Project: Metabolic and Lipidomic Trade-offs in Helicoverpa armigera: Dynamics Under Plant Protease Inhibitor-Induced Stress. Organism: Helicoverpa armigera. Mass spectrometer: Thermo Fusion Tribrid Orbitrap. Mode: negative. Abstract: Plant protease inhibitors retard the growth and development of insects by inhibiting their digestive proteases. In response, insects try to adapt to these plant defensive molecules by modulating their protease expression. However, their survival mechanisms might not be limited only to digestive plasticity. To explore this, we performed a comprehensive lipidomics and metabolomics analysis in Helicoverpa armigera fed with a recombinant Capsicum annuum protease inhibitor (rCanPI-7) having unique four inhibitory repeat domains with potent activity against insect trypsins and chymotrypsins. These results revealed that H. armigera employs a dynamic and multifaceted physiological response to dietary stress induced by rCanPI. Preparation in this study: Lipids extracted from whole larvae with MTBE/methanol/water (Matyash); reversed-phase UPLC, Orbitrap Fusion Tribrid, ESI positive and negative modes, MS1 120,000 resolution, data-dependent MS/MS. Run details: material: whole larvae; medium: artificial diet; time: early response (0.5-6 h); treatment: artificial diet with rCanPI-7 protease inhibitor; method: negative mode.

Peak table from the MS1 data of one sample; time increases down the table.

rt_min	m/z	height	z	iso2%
2.30	613.341	1.7e4	-	-
2.30	606.342	1.5e4	-	-
2.30	572.310	1.3e4	-	-
2.30	1083.735	1.2e4	-	-
2.30	561.360	1.0e4	-	-
2.30	1015.603	9.6e3	-	-
2.30	574.245	9.5e3	-	-
2.33	565.356	8.7e4	-	-
2.33	479.296	7.1e4	1	-
2.33	476.318	6.0e4	-	-
2.33	1074.594	5.4e4	1	19
2.33	602.322	3.4e4	1	-
2.33	565.364	3.1e4	-	-
2.33	576.205	3.0e4	-	-
2.33	631.349	2.7e4	1	-
2.33	995.676	2.2e4	-	-
2.33	770.465	2.2e4	1	-
2.33	1125.572	1.7e4	1	-
2.33	575.197	1.5e4	-	-
2.33	621.202	1.2e4	-	-
2.36	476.312	6.1e4	1	-
2.36	816.579	2.8e4	1	-
2.36	564.281	2.4e4	-	-
2.36	846.565	2.3e4	1	-
2.36	649.325	1.5e4	-	-
2.36	476.174	1.2e4	-	-
2.36	546.323	1.0e4	-	-
2.36	476.397	1.0e4	-	-
2.39	999.573	8.8e4	1	16
2.42	975.549	8.8e4	1	23
2.42	473.217	1.6e4	-	-
2.42	614.347	1.5e4	-	-
2.45	407.276	7.4e4	-	-
2.45	468.336	5.8e4	1	-
2.45	407.272	3.9e4	-	-
2.45	408.306	2.2e4	-	-
2.45	407.266	1.9e4	-	-
2.45	426.270	1.8e4	1	-
2.45	962.572	1.7e4	-	-
2.45	777.578	1.7e4	-	-
